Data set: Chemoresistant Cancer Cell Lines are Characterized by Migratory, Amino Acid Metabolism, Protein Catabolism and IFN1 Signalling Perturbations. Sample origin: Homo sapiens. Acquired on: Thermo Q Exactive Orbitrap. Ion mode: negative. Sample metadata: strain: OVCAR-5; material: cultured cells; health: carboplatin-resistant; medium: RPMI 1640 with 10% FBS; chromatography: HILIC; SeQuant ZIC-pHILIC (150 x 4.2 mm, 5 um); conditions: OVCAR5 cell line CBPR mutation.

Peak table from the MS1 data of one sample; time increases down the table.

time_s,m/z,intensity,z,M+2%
418,238.1082,6.3e5,-,-
418,157.0866,5.0e5,-,-
418,189.1128,4.8e5,-,-
418,226.0174,3.7e5,-,-
418,201.1029,2.3e5,-,-
419,241.9960,5.1e5,-,-
419,142.0996,3.5e5,-,-
420,365.7310,1.3e6,-,-
420,490.5958,1.2e6,-,-
420,202.1081,1.0e6,-,-
420,203.0017,6.7e5,-,-
420,656.4887,5.0e5,-,-
420,743.4235,4.9e5,-,-
420,226.8768,3.9e5,-,-
420,135.9706,3.0e5,-,-
420,236.0926,2.9e5,-,-
420,545.5946,2.8e5,-,-
420,89.4885,2.7e5,-,-
420,574.5570,2.6e5,-,-
420,670.4581,2.6e5,-,-
421,1031.5518,2.2e6,1,23
421,565.5581,2.1e6,-,-
421,561.5618,2.0e6,-,-
421,227.1673,1.7e6,-,-
421,579.2148,1.4e6,-,-
421,654.4898,1.2e6,-,-
421,652.4920,1.0e6,-,-
421,237.1240,9.4e5,-,-
421,414.9693,9.0e5,-,-
421,559.5643,7.5e5,-,-
421,416.9679,5.4e5,-,-
421,823.3949,5.2e5,-,-
421,583.5238,4.9e5,-,-
421,323.1058,4.8e5,-,-
421,165.0553,4.4e5,-,-
421,213.0764,3.8e5,-,-
421,185.0815,3.6e5,-,-
421,369.7270,3.5e5,-,-
422,285.7988,2.6e6,-,-
422,209.0451,2.4e6,-,-
422,126.0016,2.4e6,-,-
422,513.1534,2.3e6,-,-
422,169.9914,2.3e6,-,-
422,135.0447,1.9e6,-,-
422,241.1191,1.9e6,-,-
422,305.7625,1.9e6,-,-
422,114.9360,1.8e6,-,-
422,301.7667,1.8e6,-,-
422,374.7314,1.7e6,-,-
422,131.0711,1.6e6,-,-
422,157.0503,1.6e6,-,-
422,203.8687,1.6e6,-,-
422,392.6973,1.6e6,-,-
422,394.6955,1.6e6,-,-
422,205.8658,1.5e6,-,-
422,650.1364,1.3e6,-,-
422,376.0138,1.3e6,-,-
422,328.1509,1.2e6,-,-
422,275.1035,9.8e5,-,-
422,481.6295,9.5e5,-,-
422,483.6266,9.4e5,-,-
422,206.0818,9.2e5,-,-
422,390.6990,9.1e5,-,-
422,155.0347,8.9e5,-,-
422,396.6928,8.6e5,-,-
422,204.0697,8.2e5,-,-
422,188.0924,7.8e5,-,-
422,375.0294,7.6e5,-,-
422,378.0115,7.6e5,-,-
422,724.1310,7.3e5,-,-
422,729.0857,6.9e5,-,-
422,156.0664,6.8e5,-,-
422,99.0448,6.8e5,-,-
422,307.7608,6.7e5,-,-
422,485.6259,6.7e5,-,-
422,769.0251,6.6e5,-,-
422,105.0013,6.3e5,-,-
422,88.2625,5.8e5,-,-
422,185.0452,5.8e5,-,-
422,220.0645,5.6e5,-,-
422,143.0710,5.4e5,-,-
422,231.5891,5.4e5,-,-
422,292.7998,5.4e5,-,-
422,296.7967,5.2e5,-,-
422,707.1035,5.0e5,-,-
422,193.0067,5.0e5,-,-
422,572.5605,4.8e5,-,-
422,199.0610,4.8e5,-,-
422,159.1024,4.8e5,-,-
422,479.6307,4.5e5,-,-
422,570.5602,4.2e5,-,-
422,464.3011,4.1e5,-,-
422,152.9849,3.9e5,-,-
422,229.0501,3.4e5,-,-
422,474.6602,3.4e5,-,-
422,187.0971,3.2e5,-,-
422,184.0611,2.7e5,-,-
422,215.0922,2.6e5,-,-
422,447.7526,2.3e5,-,-
423,206.0455,2.1e6,-,-
423,238.0718,1.4e6,-,-
423,203.0491,1.3e6,-,-
423,526.1859,1.1e6,-,-
423,211.0577,1.1e6,-,-
423,423.1219,1.0e6,-,-
423,188.0348,1.0e6,-,-
423,376.1328,8.4e5,-,-
423,174.0227,7.0e5,-,-
423,144.0451,6.4e5,-,-
423,173.0449,6.0e5,-,-
423,357.0621,5.9e5,-,-
423,142.0507,5.0e5,-,-
423,257.0777,4.8e5,-,-
423,237.9602,3.5e5,-,-
423,201.1128,3.5e5,-,-
423,771.0253,3.5e5,-,-
423,705.1593,3.1e5,-,-
423,564.1352,2.4e5,-,-
424,144.0662,5.9e5,-,-
424,184.0084,4.1e5,-,-
424,207.8649,2.7e5,-,-
424,515.7213,2.4e5,-,-
424,283.8535,2.2e5,-,-
425,475.6294,4.2e5,-,-
426,860.5149,4.9e5,-,-
426,298.1894,3.7e5,-,-
426,203.8789,2.3e5,-,-
426,477.6273,2.3e5,-,-
427,98.9335,1.2e6,-,-
427,217.8954,2.3e5,-,-
428,395.7147,2.7e5,-,-
428,205.8163,2.5e5,-,-
429,191.8349,2.7e5,-,-
431,143.0347,3.7e5,-,-
432,266.4782,3.9e5,-,-
432,183.0159,3.0e5,-,-
433,580.9492,3.9e5,-,-
433,244.1548,2.3e5,-,-
434,257.5123,7.4e5,-,-
434,659.3187,2.5e5,-,-
434,576.9453,6.8e5,-,-
434,288.4731,4.0e5,-,-
435,579.9507,1.2e6,-,-
435,577.9528,1.2e6,-,-
435,516.0287,1.1e6,-,-
435,518.0254,6.3e5,1,36
435,306.1552,3.7e5,-,-
435,189.0678,3.3e5,-,-
436,454.1104,2.0e6,1,12
436,289.4723,4.3e5,-,-
436,258.5113,4.0e5,-,-
436,470.0266,3.8e5,1,-
436,298.1551,2.7e5,-,-
436,301.9788,2.7e5,-,-
437,657.3163,1.8e6,1,-
437,227.5495,4.9e5,-,-
437,581.9488,4.5e5,-,-
437,883.4837,3.3e5,1,-
437,532.9558,2.3e5,-,-
437,480.6221,2.3e5,-,-
438,578.9457,8.7e5,-,-
438,206.9767,2.4e5,-,-
439,96.9353,2.3e6,-,-
439,116.9340,1.0e6,-,-
439,515.0239,5.4e5,-,-
439,517.0248,4.8e5,-,-
439,534.9533,2.8e5,-,-
440,267.4777,5.0e5,-,-
440,302.9775,2.3e5,-,-
442,205.7996,3.2e5,-,-
443,87.0449,4.5e5,-,-
444,597.3861,2.3e5,-,-
444,178.0177,3.1e5,-,-
446,591.3422,2.5e5,-,-
447,98.9335,1.5e6,-,-
450,176.8675,5.1e5,-,-
450,147.0660,3.9e5,-,-
450,133.0415,3.2e5,-,-
450,250.8167,2.4e5,-,-
451,138.0558,4.5e5,-,-
451,232.8511,3.5e5,-,-
451,196.8317,2.4e5,-,-
452,516.3293,3.1e5,-,-
452,141.9204,3.0e5,-,-
452,98.9666,2.3e5,-,-
454,205.8161,3.1e5,-,-
454,214.7976,7.6e5,-,-
454,232.7635,7.5e5,-,-
454,178.8658,4.3e5,-,-
454,203.8187,2.7e5,-,-
455,216.7950,4.3e5,-,-
456,212.7998,5.6e5,-,-
456,159.8866,5.4e5,-,-
456,267.0903,4.1e5,-,-
456,161.8843,3.7e5,-,-
456,210.8630,3.6e5,-,-
456,85.0293,2.8e5,-,-
456,296.7278,2.5e5,-,-
457,234.7611,5.2e5,-,-
457,230.7658,4.3e5,-,-
459,205.8480,3.3e5,-,-
461,98.9335,1.5e6,-,-
461,249.9965,2.5e5,-,-
462,100.9853,5.9e5,-,-
462,265.9647,5.1e5,-,-
462,267.9621,4.7e5,-,-
462,299.7956,3.6e5,-,-
463,150.0557,4.5e5,-,-
463,281.0881,2.7e5,-,-
463,213.0116,2.6e5,-,-
464,176.0562,3.4e5,-,-
464,205.8005,3.1e5,-,-
464,203.8024,2.3e5,-,-
465,614.3913,1.3e6,-,-
465,177.0224,1.1e6,-,-
465,204.0332,7.2e5,-,-
465,247.9985,6.2e5,-,-
465,144.0299,3.7e5,-,-
467,178.0465,3.6e5,-,-
467,255.0883,3.5e5,-,-
468,230.8529,3.8e5,-,-
469,675.3885,1.7e6,1,18
469,515.3268,1.5e6,-,-
469,100.9853,5.8e5,-,-
469,615.3905,4.1e5,-,-
469,203.8186,2.8e5,-,-
469,205.8577,2.3e5,-,-
470,98.9336,1.5e6,-,-
470,94.9804,1.4e6,-,-
470,296.7972,2.9e5,-,-
470,205.7933,2.5e5,-,-
472,292.1401,3.7e5,-,-
472,292.7327,2.4e5,-,-
473,293.7703,9.0e5,-,-
473,208.0280,8.5e5,-,-
473,384.6999,8.0e5,-,-
473,303.7301,4.5e5,-,-
473,169.0980,4.0e5,-,-
473,660.3632,3.7e5,-,-
473,392.6627,2.7e5,-,-
473,205.8057,2.6e5,-,-
473,239.0939,2.6e5,-,-
473,496.5890,2.5e5,-,-
474,479.1956,1.1e6,-,-
475,586.3272,4.0e5,-,-
475,212.8615,3.2e5,-,-
475,133.9915,8.8e5,-,-
476,480.1986,3.7e5,-,-
476,292.8008,2.9e5,-,-
477,203.0018,5.6e5,-,-
477,305.7280,3.4e5,-,-
478,655.3373,4.0e5,-,-
483,164.0351,3.2e5,-,-
483,280.0249,2.6e5,-,-
485,203.8078,2.7e5,-,-
486,204.0662,1.7e6,-,-
486,115.0398,5.5e5,-,-
486,192.0333,3.7e5,-,-
487,98.9335,1.4e6,-,-
487,316.0010,5.7e5,-,-
487,587.2003,4.2e5,-,-
489,317.9992,4.1e5,-,-
491,161.0451,4.9e5,-,-
491,205.0698,2.6e5,-,-
491,591.3424,2.5e5,-,-
493,186.0403,5.4e5,-,-
493,232.0863,2.2e5,-,-
495,203.8021,3.8e5,-,-
495,294.7091,2.9e5,-,-
495,471.8359,2.8e5,-,-
495,297.7659,9.3e5,-,-
495,203.8692,6.6e5,-,-
495,371.2178,5.7e5,-,-
495,388.6956,3.1e5,-,-
495,103.9987,2.6e5,-,-
495,394.6598,2.4e5,-,-
496,158.0456,3.2e5,-,-
496,301.7321,2.8e5,-,-
496,294.8285,2.7e5,-,-
497,205.8676,6.6e5,-,-
497,139.0068,3.1e5,-,-
498,218.0666,2.0e6,1,-
498,465.1799,9.6e5,-,-
498,205.8058,3.5e5,-,-
498,296.7974,2.8e5,-,-
498,203.8084,2.5e5,-,-
499,205.8519,6.1e5,-,-
499,294.7992,4.2e5,-,-
499,188.8696,2.6e5,-,-
500,111.0198,1.8e6,1,-
500,281.0623,4.9e5,-,-
500,585.2033,4.4e5,-,-
501,103.0398,1.2e6,-,-
503,179.0348,4.2e5,-,-
503,291.0982,2.5e5,-,-
504,170.9966,3.8e5,-,-
505,205.7997,5.2e5,-,-
505,134.0608,5.8e5,-,-
505,203.8024,4.2e5,-,-
505,294.7296,3.4e5,-,-
505,294.7093,3.3e5,-,-
506,205.8162,4.1e5,-,-
506,203.8187,3.3e5,-,-
506,160.0612,3.2e5,-,-
506,292.7327,2.5e5,-,-
507,155.0459,2.3e5,-,-
508,672.4371,5.1e5,1,-
508,249.0623,2.3e5,-,-
508,898.6022,2.3e5,-,-
509,189.0336,1.7e6,1,-
510,218.5630,6.7e5,2,-
510,186.8714,2.6e5,-,-
511,437.2133,1.6e6,1,10
512,438.1331,7.9e5,1,-
513,281.0986,1.7e6,1,-
515,570.2116,2.6e6,1,33
515,136.0193,2.4e5,-,-
515,134.0080,2.3e5,-,-
515,325.0427,4.1e5,-,-
515,326.0337,3.7e5,-,-
515,320.8403,2.2e5,-,-
516,243.0800,8.4e5,-,-
516,205.8666,6.8e5,-,-
516,414.0255,4.7e5,-,-
517,369.0334,5.5e5,-,-
517,222.0966,5.1e5,-,-
517,280.7950,5.1e5,-,-
517,374.0865,3.0e5,-,-
517,133.0155,2.7e5,-,-
518,175.0470,2.2e6,2,-
518,153.0522,6.0e5,-,-
518,239.0762,4.5e5,-,-
518,573.2121,2.8e5,-,-
518,329.0935,2.3e5,-,-
519,405.0101,1.0e6,-,-
519,537.9320,8.7e5,1,-
519,324.0356,6.8e5,-,-
519,188.0625,5.6e5,-,-
519,479.1593,4.5e5,-,-
519,263.0981,4.1e5,-,-
519,503.9538,3.7e5,-,-
519,501.9560,3.5e5,-,-
519,88.0402,2.8e5,-,-
519,255.8732,2.7e5,-,-
519,118.9333,2.6e5,-,-
519,372.7332,2.5e5,-,-
520,413.0228,2.2e6,-,-
520,295.7682,1.5e6,-,-
520,415.0207,1.2e6,-,-
520,273.1240,1.1e6,1,-
520,117.0342,9.7e5,-,-
520,628.8628,6.6e5,1,80
520,191.0193,3.5e5,-,-
520,203.7967,2.8e5,-,-
520,431.0247,2.8e5,-,-
520,491.1155,2.5e5,-,-
520,495.9404,2.4e5,-,-
520,459.9642,2.3e5,-,-
520,257.8713,2.3e5,-,-
521,373.0828,1.2e6,-,-
521,539.9301,1.0e6,1,59
521,407.0070,7.5e5,-,-
521,137.0717,6.4e5,-,-
521,414.0972,6.0e5,-,-
521,306.1039,5.4e5,-,-
521,457.9663,2.8e5,-,-
521,723.1406,2.8e5,-,-
521,221.7889,2.7e5,-,-
521,221.8113,2.5e5,-,-
521,123.8966,2.3e5,-,-
522,196.0724,9.1e5,-,-
522,721.1421,4.9e5,-,-
522,307.1594,4.6e5,-,-
522,473.8335,4.3e5,-,-
522,562.1893,4.0e5,-,-
522,626.8644,3.9e5,-,-
522,384.9017,2.7e5,-,-
523,371.0315,3.6e5,-,-
523,475.8312,3.1e5,-,-
524,205.8000,3.5e5,-,-
524,471.8353,3.1e5,-,-
525,203.8693,6.7e5,-,-
525,803.4370,6.7e5,1,-
525,416.0243,2.5e5,-,-
525,406.0124,2.3e5,-,-
525,382.9037,2.4e5,-,-
525,257.9945,2.2e5,-,-
527,117.0555,3.7e5,-,-
527,448.9992,3.6e5,-,-
527,210.8630,2.5e5,-,-
528,450.9973,2.9e5,-,-
528,591.3429,2.8e5,-,-
529,144.0299,4.2e5,-,-
530,203.8597,2.5e5,-,-
531,741.4961,4.1e5,-,-
531,242.0124,3.1e5,-,-
532,203.0672,3.8e5,-,-
532,294.8264,3.1e5,-,-
532,207.8637,2.5e5,-,-
535,205.8670,7.2e5,-,-
